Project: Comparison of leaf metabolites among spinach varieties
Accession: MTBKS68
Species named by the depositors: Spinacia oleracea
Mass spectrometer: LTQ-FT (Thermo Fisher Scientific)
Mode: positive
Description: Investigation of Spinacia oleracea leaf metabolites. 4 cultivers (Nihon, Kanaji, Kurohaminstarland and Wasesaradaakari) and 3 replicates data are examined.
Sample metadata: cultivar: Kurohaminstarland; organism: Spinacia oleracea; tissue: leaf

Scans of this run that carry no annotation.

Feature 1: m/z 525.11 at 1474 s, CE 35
347.15[643] 348.12[981] 349.18[999]

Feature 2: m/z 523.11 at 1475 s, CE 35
347.09[999]

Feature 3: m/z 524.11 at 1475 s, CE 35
347.09[442] 348.04[999]

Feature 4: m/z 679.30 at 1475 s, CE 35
315.12[35] 337.20[21] 369.15[22] 371.15[24] 373.00[28] 401.08[35] 464.20[190] 490.17[189] 508.07[98] 522.10[999] 587.11[21] 603.17[26] 611.20[88] 619.19[33] 629.09[195] 643.16[511] 647.14[968] 661.14[93]

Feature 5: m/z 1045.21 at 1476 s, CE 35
626.57[258] 638.67[211] 735.63[105] 812.38[508] 818.73[110] 949.27[999] 964.69[147]

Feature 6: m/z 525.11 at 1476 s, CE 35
347.07[487] 348.08[453] 349.08[999]

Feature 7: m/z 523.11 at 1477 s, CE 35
347.06[999]

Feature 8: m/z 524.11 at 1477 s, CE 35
347.05[803] 348.08[999]

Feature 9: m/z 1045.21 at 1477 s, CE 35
488.99[322] 707.41[469] 719.57[999] 766.73[239] 906.14[183] 1028.99[400]

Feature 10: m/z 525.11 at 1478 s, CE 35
347.09[486] 348.16[584] 349.15[999]

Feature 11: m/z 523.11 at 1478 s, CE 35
347.11[999]

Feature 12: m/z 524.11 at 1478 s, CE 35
347.09[955] 348.09[999]

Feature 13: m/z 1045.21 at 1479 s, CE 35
409.10[547] 479.11[135] 698.39[633] 721.17[366] 869.23[100] 898.29[154] 988.19[509] 1010.40[999]

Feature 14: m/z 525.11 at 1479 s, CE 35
347.10[452] 348.08[400] 349.06[999]

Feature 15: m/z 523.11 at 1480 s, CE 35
347.07[999]

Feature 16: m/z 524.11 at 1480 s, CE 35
347.18[543] 348.09[999]

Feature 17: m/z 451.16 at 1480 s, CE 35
132.50[113] 133.31[649] 136.32[191] 137.31[309] 191.19[847] 193.28[355] 208.87[999] 220.86[113] 229.31[419] 245.28[118] 289.01[305] 303.61[378] 318.64[322] 325.06[114] 333.67[246] 362.79[220] 370.09[307] 379.24[137] 398.27[694] 402.94[100] 405.18[453] 407.28[391] 407.96[207] 411.50[272] 412.92[233] 419.03[139] 420.95[293] 431.22[374] 432.06[177] 432.84[904] 433.79[115] 435.36[227] 437.32[305] 439.88[159] 440.77[210] 441.81[136]

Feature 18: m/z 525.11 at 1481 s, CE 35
347.10[600] 348.09[814] 349.17[999]

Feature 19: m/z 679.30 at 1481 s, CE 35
255.13[39] 315.09[48] 337.22[23] 357.09[43] 371.21[42] 400.99[50] 464.15[211] 482.29[25] 490.23[149] 503.18[20] 507.97[96] 514.10[27] 522.10[976] 587.11[43] 603.11[37] 611.23[84] 619.09[74] 629.08[219] 643.19[594] 647.29[999] 661.08[173]

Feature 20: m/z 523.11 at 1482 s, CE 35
347.11[999]

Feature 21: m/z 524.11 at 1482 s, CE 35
347.08[500] 348.05[999]

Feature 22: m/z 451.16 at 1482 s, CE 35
132.16[167] 133.39[418] 172.89[154] 191.04[392] 193.22[202] 208.25[219] 209.17[410] 213.30[257] 229.10[241] 254.77[334] 289.08[220] 313.02[196] 339.02[123] 342.68[266] 360.96[196] 362.84[130] 372.62[144] 374.85[191] 391.57[155] 398.40[391] 402.32[123] 405.52[417] 408.28[217] 412.47[300] 413.30[409] 415.25[122] 418.05[186] 419.11[272] 420.82[427] 433.08[999] 437.86[389] 438.86[201] 440.13[562] 442.11[189] 443.68[389] 448.72[139]

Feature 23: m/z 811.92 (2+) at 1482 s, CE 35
308.21[25] 666.04[59] 666.96[115] 680.16[194] 680.77[388] 681.42[95] 722.89[69] 723.58[100] 728.59[47] 736.21[99] 737.22[999] 737.92[138] 788.82[215] 789.50[39] 794.04[121] 802.33[24] 995.30[31] 996.46[26] 1065.52[38] 1066.46[46] 1067.58[41] 1164.61[68] 1165.58[89] 1166.59[124] 1167.60[33] 1221.54[22] 1222.66[32] 1223.57[58]

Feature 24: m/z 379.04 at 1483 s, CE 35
310.00[313] 311.04[999]

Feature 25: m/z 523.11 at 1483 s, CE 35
347.10[999]

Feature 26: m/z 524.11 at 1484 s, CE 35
347.13[999] 348.09[805]

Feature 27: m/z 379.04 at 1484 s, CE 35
309.97[330] 310.97[999]

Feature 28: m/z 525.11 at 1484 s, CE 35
347.12[566] 348.13[711] 349.20[999]

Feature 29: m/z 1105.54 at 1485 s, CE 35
666.11[93] 749.11[69] 781.40[31] 796.41[116] 948.90[145] 971.99[49] 1056.79[107] 1061.28[999] 1069.32[81] 1086.76[104]

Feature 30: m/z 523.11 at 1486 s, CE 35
347.08[999]

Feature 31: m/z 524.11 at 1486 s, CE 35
347.14[399] 348.13[999]

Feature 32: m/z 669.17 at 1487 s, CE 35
328.05[24] 330.99[23] 346.15[29] 361.13[999] 537.00[492]

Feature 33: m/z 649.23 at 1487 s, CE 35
213.26[221] 229.23[185] 235.23[321] 237.16[125] 249.15[761] 261.19[596] 266.71[109] 279.17[120] 291.30[476] 337.00[133] 391.21[115] 410.34[90] 419.04[325] 436.11[125] 437.17[544] 442.94[443] 448.16[114] 455.14[928] 472.04[175] 473.32[420] 495.62[144] 505.09[93] 542.61[273] 544.32[333] 553.15[108] 555.17[140] 560.52[196] 565.16[129] 572.42[523] 592.19[656] 594.08[238] 612.16[317] 613.16[153] 616.89[163] 628.92[268] 631.09[999]

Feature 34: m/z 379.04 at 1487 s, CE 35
310.01[323] 310.97[999]

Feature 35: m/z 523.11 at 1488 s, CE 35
347.06[999]

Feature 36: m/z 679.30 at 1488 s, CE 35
315.22[36] 401.17[50] 464.21[181] 490.14[154] 507.96[77] 522.12[345] 603.22[53] 611.10[74] 619.19[36] 629.22[140] 643.08[79] 647.17[999] 661.12[40]

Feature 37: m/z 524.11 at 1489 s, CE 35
347.07[999] 348.11[927]

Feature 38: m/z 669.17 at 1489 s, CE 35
328.04[28] 331.13[20] 346.09[34] 361.08[999] 537.01[437]

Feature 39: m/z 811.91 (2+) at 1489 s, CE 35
665.72[26] 666.67[145] 667.40[22] 680.27[242] 680.97[282] 681.94[23] 722.71[82] 723.53[105] 728.11[59] 737.15[999] 737.98[131] 788.97[223] 793.74[39] 794.49[55] 802.62[32] 996.60[23] 1065.39[26] 1066.41[37] 1067.44[57] 1164.56[50] 1165.51[64] 1166.53[121] 1167.57[24] 1222.46[30] 1223.48[58]

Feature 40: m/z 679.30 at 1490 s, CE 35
315.19[25] 401.20[57] 464.23[190] 490.20[155] 508.03[78] 522.12[300] 603.13[45] 611.27[60] 619.23[29] 629.16[141] 642.99[65] 647.18[999] 661.17[27]
